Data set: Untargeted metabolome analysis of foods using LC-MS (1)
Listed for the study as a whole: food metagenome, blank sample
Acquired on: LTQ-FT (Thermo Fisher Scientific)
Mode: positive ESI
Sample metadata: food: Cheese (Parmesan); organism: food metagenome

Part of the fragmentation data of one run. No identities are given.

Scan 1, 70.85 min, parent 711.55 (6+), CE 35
1904.23:5 1905.99:7 1909.83:7 1924.54:4 1946.73:27 1952.21:12 1956.45:8 1958.57:4 1976.32:7 1978.23:5 1990.48:48 1992.30:7 1995.26:100 1996.76:10

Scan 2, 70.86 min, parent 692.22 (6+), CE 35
778.10:35 781.44:28 782.23:22 808.21:24 1911.41:24 1915.71:32 1944.31:100 1954.20:23 1961.05:57 1963.82:35 1976.81:19 1979.83:22 1996.95:26 1999.78:60

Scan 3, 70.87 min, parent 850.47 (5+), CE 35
1906.64:74 1933.71:51 1950.20:85 1951.55:43 1952.92:50 1958.11:87 1963.25:100 1975.78:99 1977.89:54 1988.63:51 1991.93:44 1992.83:47 1993.55:45 1996.60:47

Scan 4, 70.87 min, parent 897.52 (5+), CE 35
1804.92:37 1874.30:31 1900.95:59 1910.40:29 1924.62:50 1931.04:66 1936.99:42 1954.31:72 1973.31:28 1979.11:47 1984.24:100 1992.41:35 1998.24:33 1999.47:40

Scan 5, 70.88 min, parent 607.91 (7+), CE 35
665.41:64 668.52:38 690.22:60 1899.68:31 1919.84:29 1954.24:37 1957.88:45 1959.63:31 1966.19:37 1976.40:100 1981.13:55 1994.37:50 1997.67:67 1999.12:26

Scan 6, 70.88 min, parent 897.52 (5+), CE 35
874.07:34 1873.94:35 1903.63:61 1922.92:81 1935.61:46 1947.21:36 1948.69:73 1967.97:100 1971.86:39 1978.32:45 1982.45:74 1990.27:46 1991.00:32 1992.51:82

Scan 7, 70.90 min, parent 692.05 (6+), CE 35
756.09:23 778.22:42 781.71:35 1904.94:46 1909.46:75 1961.66:48 1965.02:41 1967.56:34 1969.29:34 1976.23:36 1979.76:83 1983.13:100 1985.76:20 1986.98:46

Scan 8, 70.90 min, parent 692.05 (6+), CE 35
781.61:16 1881.52:7 1917.57:14 1936.17:8 1943.42:8 1954.27:8 1967.83:9 1971.34:7 1973.41:13 1987.25:5 1994.27:38 1995.17:21 1998.02:100 1999.77:11

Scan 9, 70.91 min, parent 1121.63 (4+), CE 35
1896.07:22 1899.69:13 1922.16:13 1958.80:64 1960.44:25 1962.80:12 1966.55:13 1973.76:39 1979.33:19 1981.68:17 1988.96:29 1992.18:42 1994.93:28 1996.32:100

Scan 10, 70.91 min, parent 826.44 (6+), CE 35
868.38:24 954.08:28 1921.90:26 1939.19:30 1950.12:37 1950.83:23 1957.92:32 1959.59:44 1961.28:26 1978.89:96 1980.27:29 1983.98:87 1989.16:47 1992.31:100

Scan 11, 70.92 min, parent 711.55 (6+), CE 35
701.01:23 1946.47:18 1951.41:63 1954.69:77 1957.03:52 1959.22:23 1975.43:22 1977.33:33 1980.52:100 1986.74:27 1988.10:25 1989.93:28 1990.80:37 1997.72:41

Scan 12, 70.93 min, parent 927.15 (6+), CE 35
1027.37:31 1899.28:64 1940.84:56 1953.62:60 1955.25:100 1963.62:33 1971.55:78 1983.24:36 1986.69:45 1990.26:57 1991.32:42 1993.25:64 1997.58:49 1999.41:50

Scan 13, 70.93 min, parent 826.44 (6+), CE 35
1884.46:19 1949.95:16 1952.04:13 1956.26:57 1967.54:15 1972.22:21 1976.22:18 1980.57:11 1984.23:22 1986.04:18 1992.81:100 1994.01:22 1997.67:54 1999.39:21

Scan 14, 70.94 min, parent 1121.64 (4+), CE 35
1831.93:11 1873.66:14 1875.58:9 1912.86:22 1914.70:9 1936.36:10 1953.67:14 1955.14:10 1961.51:16 1966.08:41 1994.23:63 1996.73:25 1997.76:100 1999.72:10

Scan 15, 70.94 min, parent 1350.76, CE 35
728.14:85 856.46:25 915.89:24 941.88:39 1238.03:33 1332.02:100

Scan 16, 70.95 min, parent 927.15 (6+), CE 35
880.33:75 964.21:57 995.75:60 1027.47:38 1903.04:38 1915.77:89 1929.98:99 1948.55:100 1950.77:43 1955.93:88 1959.44:81 1964.38:74 1970.50:50 1973.10:54

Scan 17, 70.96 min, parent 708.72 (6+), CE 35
692.22:59 781.49:58 795.66:91 802.15:77 827.97:45 976.34:39 977.18:41 1924.57:65 1939.30:98 1976.95:100 1983.76:41 1987.60:54 1992.13:95 1996.32:71

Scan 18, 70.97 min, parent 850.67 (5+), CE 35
919.38:26 951.73:23 969.74:25 976.52:100 1000.94:33 1001.81:68 1931.75:65 1949.58:41 1958.31:41 1965.72:46 1975.51:58 1983.61:53 1986.33:33 1996.28:49

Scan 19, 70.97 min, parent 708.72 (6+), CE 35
692.25:72 747.70:52 761.71:63 781.75:97 795.78:65 798.49:64 801.28:96 802.28:69 951.96:65 976.51:100 1918.88:53 1941.73:66 1952.68:84 1965.52:60

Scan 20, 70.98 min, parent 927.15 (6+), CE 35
1869.02:47 1908.55:78 1909.87:42 1911.50:34 1925.86:34 1927.76:38 1958.39:100 1965.41:46 1972.27:42 1976.75:46 1981.62:34 1985.44:58 1992.25:68 1999.95:80

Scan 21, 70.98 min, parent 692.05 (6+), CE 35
778.20:39 781.48:44 1936.60:43 1963.28:100 1968.55:52 1975.21:89 1976.35:60 1978.05:40 1978.84:37 1980.07:35 1981.56:30 1985.46:51 1991.17:43 1992.77:76

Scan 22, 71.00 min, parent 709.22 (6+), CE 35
761.81:53 764.30:65 781.24:96 784.77:39 795.65:55 798.45:51 801.18:42 801.91:43 951.81:43 976.60:58 1900.84:44 1980.52:98 1983.74:100 1987.13:58

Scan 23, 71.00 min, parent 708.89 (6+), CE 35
761.88:19 781.34:22 795.52:35 801.79:32 976.55:19 1932.63:34 1960.74:46 1970.97:35 1973.38:18 1986.65:31 1988.74:100 1993.11:42 1994.04:19 1996.05:19

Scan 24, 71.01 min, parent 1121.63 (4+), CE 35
1898.90:37 1936.97:33 1940.43:40 1957.51:32 1958.76:39 1960.17:49 1961.20:34 1966.22:39 1969.96:34 1971.27:98 1972.83:100 1974.22:74 1975.70:33 1990.25:40

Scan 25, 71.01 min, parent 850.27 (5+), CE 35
976.61:100 1001.43:68 1880.93:52 1935.34:64 1952.99:83 1953.91:64 1961.07:62 1962.80:50 1978.04:58 1989.24:90 1990.43:46 1992.57:78 1996.02:75 1998.34:71

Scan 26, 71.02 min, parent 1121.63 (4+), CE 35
1248.03:35 1790.91:36 1933.54:40 1936.67:37 1938.95:37 1953.67:59 1957.66:53 1972.53:53 1975.13:31 1982.56:36 1985.42:52 1987.75:55 1996.34:66 1999.34:100

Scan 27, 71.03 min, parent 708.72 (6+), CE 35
761.55:45 781.28:69 795.68:60 801.77:85 976.45:77 977.17:45 1001.40:66 1926.80:86 1977.73:46 1982.94:46 1991.67:42 1993.10:42 1995.70:100 1999.91:42

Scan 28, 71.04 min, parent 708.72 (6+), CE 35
761.85:31 781.62:43 794.99:26 795.84:43 798.41:33 802.04:33 976.49:39 1001.33:47 1982.79:30 1986.50:63 1989.59:40 1992.65:100 1993.81:52 1997.31:31

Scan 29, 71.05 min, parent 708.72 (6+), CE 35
761.59:23 781.80:27 795.91:34 798.36:17 801.26:17 801.95:17 951.68:18 1926.11:25 1940.56:18 1949.16:22 1957.62:17 1984.03:36 1990.51:100 1997.42:85

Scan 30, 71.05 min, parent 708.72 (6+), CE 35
691.81:37 795.95:45 798.72:42 802.18:74 952.14:39 976.55:64 1001.36:42 1924.15:31 1957.22:86 1977.07:100 1988.48:35 1996.36:52 1997.14:35 1998.24:29

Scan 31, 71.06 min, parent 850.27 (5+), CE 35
830.99:22 951.51:46 965.11:19 976.56:91 1001.24:79 1001.98:29 1918.04:24 1948.52:22 1954.02:100 1977.41:55 1984.49:65 1985.94:31 1996.59:25 1998.80:33

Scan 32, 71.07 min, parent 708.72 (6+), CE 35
676.82:25 692.11:35 761.74:53 775.83:33 781.33:88 795.23:94 796.02:37 798.16:29 798.77:42 801.79:100 952.18:29 976.45:70 1001.39:46 1989.94:27

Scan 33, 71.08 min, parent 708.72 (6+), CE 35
692.46:46 761.74:41 764.28:49 776.46:32 781.24:77 795.32:76 801.36:49 976.40:39 1973.61:40 1975.54:38 1979.06:42 1981.83:45 1990.18:45 1996.20:100

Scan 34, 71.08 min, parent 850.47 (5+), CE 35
951.76:38 976.55:94 977.19:52 997.70:24 1001.21:95 1002.09:38 1889.76:33 1933.79:29 1941.36:27 1944.16:33 1967.26:44 1994.44:100 1997.03:37 1999.79:52

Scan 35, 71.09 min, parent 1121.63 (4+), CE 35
1247.91:20 1348.19:19 1868.45:11 1932.75:11 1938.99:12 1945.44:10 1962.11:12 1968.03:10 1971.02:26 1976.06:41 1977.16:14 1988.36:22 1997.11:33 1999.65:100

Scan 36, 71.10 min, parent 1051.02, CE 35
414.73:69 629.23:20 643.91:18 656.39:52 694.11:29 707.31:16 937.60:100 1013.91:17 1022.88:30 1032.69:9

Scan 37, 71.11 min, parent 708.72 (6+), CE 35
692.28:62 761.69:49 764.26:33 781.26:94 795.80:91 798.37:50 801.54:82 827.85:36 951.78:49 976.49:80 1969.42:48 1988.66:60 1989.95:50 1993.30:100

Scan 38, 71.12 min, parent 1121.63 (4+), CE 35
1418.56:18 1828.19:17 1884.48:15 1960.20:15 1965.19:20 1967.30:100 1972.73:39 1974.87:20 1978.41:17 1979.38:26 1986.64:30 1987.29:32 1991.85:15 1995.15:35

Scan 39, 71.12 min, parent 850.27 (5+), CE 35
830.70:7 882.81:10 941.22:8 951.75:10 972.22:7 976.68:35 997.95:7 1001.21:27 1002.01:15 1947.98:8 1979.60:6 1983.56:8 1989.79:8 1992.60:100

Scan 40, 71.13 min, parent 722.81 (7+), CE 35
781.11:14 797.82:18 803.67:15 812.60:41 1913.94:11 1946.93:12 1962.50:14 1972.20:14 1974.97:41 1983.77:14 1989.39:36 1990.33:22 1993.97:15 1994.80:100

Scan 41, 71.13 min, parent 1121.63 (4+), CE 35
1735.99:14 1895.12:24 1906.81:54 1913.10:23 1931.03:20 1955.29:61 1960.70:19 1966.88:48 1970.27:16 1971.95:56 1980.12:100 1997.13:19 1998.06:18 1999.14:23

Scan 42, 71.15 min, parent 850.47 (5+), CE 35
951.42:20 972.01:19 976.66:95 1001.36:100 1829.45:27 1926.21:20 1944.61:86 1947.37:29 1965.47:50 1966.75:67 1981.44:22 1982.56:47 1984.09:36 1995.45:28

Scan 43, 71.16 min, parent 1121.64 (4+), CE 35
990.03:16 1932.44:16 1935.85:25 1937.09:13 1958.86:66 1967.32:17 1977.06:21 1981.59:33 1982.44:14 1987.61:100 1990.28:16 1994.32:23 1997.95:10 1999.46:27

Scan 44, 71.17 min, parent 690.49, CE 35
300.07:10 358.54:15 539.66:16 567.32:17 606.06:13 623.00:27 623.60:17 625.79:10 643.50:15 644.38:52 665.01:20 670.67:100 674.13:44

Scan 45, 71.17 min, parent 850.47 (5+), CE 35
951.87:29 972.97:38 976.88:59 1001.42:83 1889.13:49 1890.41:61 1917.51:35 1929.86:73 1944.60:44 1968.78:39 1976.11:63 1990.22:40 1996.47:67 1999.21:100

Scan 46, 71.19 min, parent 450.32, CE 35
357.33:9 414.30:70 432.19:100 432.93:1

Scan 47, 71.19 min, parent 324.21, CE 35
212.16:3 268.14:100 278.02:5 306.20:2

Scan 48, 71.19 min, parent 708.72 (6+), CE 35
775.63:37 781.33:100 795.63:70 798.20:37 801.72:43 828.24:41 951.86:36 976.24:39 976.86:52 1001.33:36 1979.17:50 1980.30:97 1989.68:38 1994.05:58

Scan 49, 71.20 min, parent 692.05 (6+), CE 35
721.97:19 756.08:39 774.69:17 778.10:42 781.82:79 804.44:25 807.94:33 1920.51:24 1933.01:100 1961.96:35 1976.43:27 1983.60:18 1994.56:18 1999.96:21

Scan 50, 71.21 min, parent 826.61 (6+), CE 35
795.42:31 816.13:24 916.50:18 917.16:29 951.75:24 1853.92:24 1928.05:24 1942.27:16 1947.19:71 1951.85:100 1984.28:26 1996.49:52 1997.44:31 1998.43:20

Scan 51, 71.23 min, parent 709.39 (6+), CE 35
692.52:64 761.65:85 781.52:81 795.29:100 801.54:98 802.29:46 951.78:63 976.36:56 977.03:72 1001.21:42 1893.48:51 1976.80:46 1983.69:45 1995.35:70

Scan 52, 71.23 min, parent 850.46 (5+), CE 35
951.90:12 976.50:26 977.20:10 1001.29:15 1001.94:21 1868.00:17 1939.93:11 1945.97:11 1954.97:100 1974.56:12 1977.10:8 1978.72:26 1984.36:11 1986.91:20

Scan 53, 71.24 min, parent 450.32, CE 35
164.15:5 289.23:2 320.28:1 340.40:3 357.53:3 358.50:4 396.88:4 406.34:6 409.85:2 414.68:17 415.45:83 421.91:3 432.60:21 433.38:100

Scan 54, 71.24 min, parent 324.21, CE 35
212.00:3 268.22:100 278.09:6 306.25:1

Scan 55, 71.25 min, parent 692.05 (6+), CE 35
682.18:24 733.44:45 756.01:53 778.02:39 781.63:100 782.48:44 807.89:48 1916.70:86 1964.78:43 1977.05:37 1981.08:41 1985.77:36 1989.43:35 1998.60:45

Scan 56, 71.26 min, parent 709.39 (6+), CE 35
692.22:61 761.86:63 781.39:58 795.58:100 801.70:69 976.38:74 1001.37:68 1918.10:55 1981.12:100 1982.38:76 1987.29:67 1988.26:90 1992.35:88 1995.43:55

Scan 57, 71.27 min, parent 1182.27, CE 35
547.82:27 775.37:8 820.41:13 972.42:39 998.11:18 1035.69:12 1042.65:9 1065.61:16 1084.20:64 1145.65:9 1149.23:19 1155.67:11 1159.10:100 1169.68:7

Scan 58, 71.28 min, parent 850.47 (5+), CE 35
830.30:20 920.02:18 941.51:24 952.07:37 976.64:58 997.35:24 1001.37:62 1002.02:29 1899.95:23 1954.45:30 1966.62:69 1980.99:25 1981.75:100 1992.20:18

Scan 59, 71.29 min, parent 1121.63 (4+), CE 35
1247.99:28 1894.21:58 1925.22:45 1948.35:32 1955.41:38 1960.98:32 1973.02:37 1978.72:33 1985.70:73 1987.23:47 1990.67:33 1991.70:53 1995.96:100 1998.00:79

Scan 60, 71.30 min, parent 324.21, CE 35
212.05:5 268.14:100 275.72:1 278.13:2

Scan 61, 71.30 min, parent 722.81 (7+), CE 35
691.45:30 696.55:22 706.71:28 778.26:22 781.15:35 797.86:93 809.59:24 812.43:66 942.59:19 1910.64:32 1969.83:57 1978.84:42 1995.17:100 1998.96:90

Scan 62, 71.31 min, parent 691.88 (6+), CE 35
733.47:19 755.88:21 778.15:28 781.88:41 807.99:40 1898.58:40 1941.85:19 1954.04:19 1965.74:36 1985.57:100 1986.51:39 1989.12:26 1995.78:34 1997.26:46

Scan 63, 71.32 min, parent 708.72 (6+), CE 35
692.22:59 761.76:46 776.05:25 781.59:70 795.77:82 798.37:60 801.32:41 802.06:50 976.51:68 977.18:31 1980.79:87 1983.04:100 1989.06:30 1989.87:55

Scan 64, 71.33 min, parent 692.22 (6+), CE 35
755.70:28 757.18:33 778.36:56 781.91:100 807.94:29 1773.66:33 1901.77:26 1905.41:36 1925.67:78 1951.51:26 1979.46:32 1983.79:74 1991.91:24 1993.85:29

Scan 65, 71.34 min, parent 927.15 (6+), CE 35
837.30:20 1808.34:42 1903.04:20 1905.83:30 1914.10:30 1916.62:23 1947.92:27 1957.68:26 1965.60:100 1972.97:31 1976.36:26 1983.06:29 1983.75:30 1987.63:67

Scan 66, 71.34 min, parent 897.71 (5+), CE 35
1919.03:100 1961.53:20 1962.81:19 1969.53:17 1976.53:19 1977.98:17 1978.91:16 1981.69:23 1983.47:51 1987.62:94 1989.52:22 1995.31:16 1996.73:17 1998.71:44

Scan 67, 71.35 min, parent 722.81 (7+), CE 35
781.38:17 803.36:17 812.56:49 1948.88:97 1952.22:16 1964.98:24 1966.90:39 1970.70:21 1973.45:41 1977.27:43 1982.40:29 1990.45:48 1991.94:19 1999.79:100

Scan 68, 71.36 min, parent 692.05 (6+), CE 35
648.32:20 649.02:17 733.17:30 761.61:19 778.14:29 781.57:58 1957.55:18 1962.54:55 1969.36:17 1976.29:100 1979.95:21 1991.62:56 1995.81:32 1999.27:57

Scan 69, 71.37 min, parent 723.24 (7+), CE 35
689.24:32 693.88:34 711.55:33 781.23:64 798.16:80 803.66:43 809.52:42 812.36:100 813.05:64 942.61:51 1884.90:51 1952.31:66 1976.40:35 1987.37:37

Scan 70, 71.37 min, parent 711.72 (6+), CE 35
693.16:26 701.04:71 764.86:29 784.67:51 798.41:38 980.31:26 1850.93:34 1916.23:49 1935.49:90 1976.05:41 1983.39:67 1985.10:100 1988.81:34 1994.34:27

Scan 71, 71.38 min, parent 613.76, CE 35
368.12:24 409.66:17 425.46:22 432.13:22 450.45:21 454.45:30 531.53:18 547.52:38 549.16:37 567.30:26 576.91:18 595.40:62 596.26:100 599.70:87

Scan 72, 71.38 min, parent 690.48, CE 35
386.48:19 509.74:11 532.27:73 570.50:17 573.73:17 587.23:18 601.30:13 646.88:43 647.65:17 651.29:67 653.49:100 660.19:29 670.11:93 675.20:16

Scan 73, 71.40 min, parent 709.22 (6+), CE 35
692.59:33 764.23:26 781.69:100 795.63:95 797.76:23 798.53:31 801.52:45 828.15:26 915.54:22 951.89:32 976.60:65 1976.63:40 1989.64:55 1996.50:30

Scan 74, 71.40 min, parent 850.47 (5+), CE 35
951.63:11 952.35:8 976.55:46 997.17:14 1001.15:27 1001.82:21 1002.54:10 1911.04:14 1929.33:7 1948.06:11 1977.24:11 1978.92:11 1987.55:100 1991.31:12

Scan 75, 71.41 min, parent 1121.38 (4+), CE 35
1247.89:28 1348.85:38 1902.81:30 1910.88:20 1950.53:34 1963.82:48 1965.09:40 1965.91:27 1976.37:20 1978.35:28 1990.73:100 1992.63:77 1994.07:19 1995.12:24

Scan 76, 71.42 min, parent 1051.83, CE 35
420.71:37 426.15:24 490.50:33 587.79:12 900.05:21 908.16:55 981.89:8 1029.47:100

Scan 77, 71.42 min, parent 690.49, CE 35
427.45:8 454.27:11 488.08:18 528.28:6 541.34:12 587.24:79 596.48:14 628.86:6 659.91:7 660.97:19 664.87:69 668.54:16 670.07:100 670.70:8

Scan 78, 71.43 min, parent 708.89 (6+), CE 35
795.75:18 802.00:19 1908.30:22 1936.58:28 1944.55:16 1962.67:15 1965.44:31 1970.49:23 1973.71:42 1978.24:15 1990.88:28 1991.86:36 1994.65:100 1996.01:87

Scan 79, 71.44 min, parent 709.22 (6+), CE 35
798.34:36 801.75:30 1924.94:31 1940.11:24 1946.53:29 1948.98:27 1957.93:59 1963.52:24 1965.54:53 1973.97:25 1976.78:23 1980.86:46 1989.97:37 1996.31:100

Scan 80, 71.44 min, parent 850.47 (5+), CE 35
977.17:10 1001.25:10 1901.43:12 1927.50:14 1950.79:21 1972.65:18 1977.35:13 1979.33:100 1981.95:19 1992.10:22 1992.76:26 1994.47:8 1997.92:18 1999.19:13

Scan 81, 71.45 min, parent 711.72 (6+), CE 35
1928.03:16 1929.22:49 1930.11:25 1943.74:17 1948.86:17 1950.36:16 1959.24:19 1963.73:94 1965.77:63 1968.05:100 1984.50:54 1989.58:25 1995.94:25 1999.53:37

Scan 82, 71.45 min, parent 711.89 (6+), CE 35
1892.91:21 1903.92:34 1928.34:16 1953.78:14 1957.43:22 1961.13:14 1963.26:25 1968.55:100 1973.48:17 1980.77:53 1984.38:20 1985.29:75 1996.99:11 1998.54:46

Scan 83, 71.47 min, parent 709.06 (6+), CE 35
781.50:18 795.25:20 795.95:17 798.50:19 802.08:24 976.61:20 1938.46:15 1956.76:100 1970.03:21 1980.96:16 1984.40:11 1985.71:14 1995.12:32 1996.99:23

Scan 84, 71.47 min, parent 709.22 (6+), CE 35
801.88:34 976.68:41 1918.53:83 1925.04:28 1946.65:98 1957.86:54 1966.62:31 1968.31:100 1970.77:47 1979.68:50 1983.18:29 1986.49:28 1992.70:35 1996.90:39

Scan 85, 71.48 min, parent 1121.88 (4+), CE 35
1934.49:74 1939.50:100 1948.06:75 1956.54:66 1959.03:71 1965.42:71 1973.68:96 1975.65:48 1976.45:46 1978.04:37 1993.27:56 1997.22:96 1998.04:66 1999.74:92

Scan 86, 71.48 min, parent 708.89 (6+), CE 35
781.37:32 795.64:20 976.38:25 1840.28:22 1906.77:18 1916.83:19 1920.39:25 1941.61:40 1958.47:17 1981.51:48 1989.31:73 1993.84:100 1995.69:36 1999.06:63

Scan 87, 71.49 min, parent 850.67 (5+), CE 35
976.55:35 1001.17:33 1001.92:36 1934.47:71 1952.39:39 1953.47:48 1958.42:45 1968.64:53 1976.44:32 1977.20:50 1978.95:23 1984.17:66 1986.78:100 1999.33:49

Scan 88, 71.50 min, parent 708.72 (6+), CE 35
795.34:35 798.41:22 1891.34:24 1951.32:23 1957.89:20 1975.05:22 1982.57:21 1983.22:39 1984.96:20 1985.67:20 1986.47:27 1989.02:29 1994.24:36 1994.90:100

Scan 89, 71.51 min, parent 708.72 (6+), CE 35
764.31:17 781.27:16 795.82:42 798.24:16 1926.11:34 1928.71:27 1955.53:16 1973.90:38 1980.57:24 1983.21:100 1988.25:19 1991.04:17 1994.11:20 1997.21:22

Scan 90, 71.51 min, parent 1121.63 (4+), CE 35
1904.81:15 1927.89:22 1933.34:51 1939.06:19 1942.99:25 1961.97:23 1963.93:43 1969.88:15 1980.84:15 1986.75:57 1990.24:47 1993.79:100 1997.11:36 1999.63:19

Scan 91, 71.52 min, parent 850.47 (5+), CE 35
1926.47:68 1927.80:49 1945.45:95 1951.63:44 1962.01:100 1970.24:23 1974.06:22 1975.52:62 1977.02:39 1978.41:66 1979.38:44 1987.34:51 1989.63:23 1990.61:91
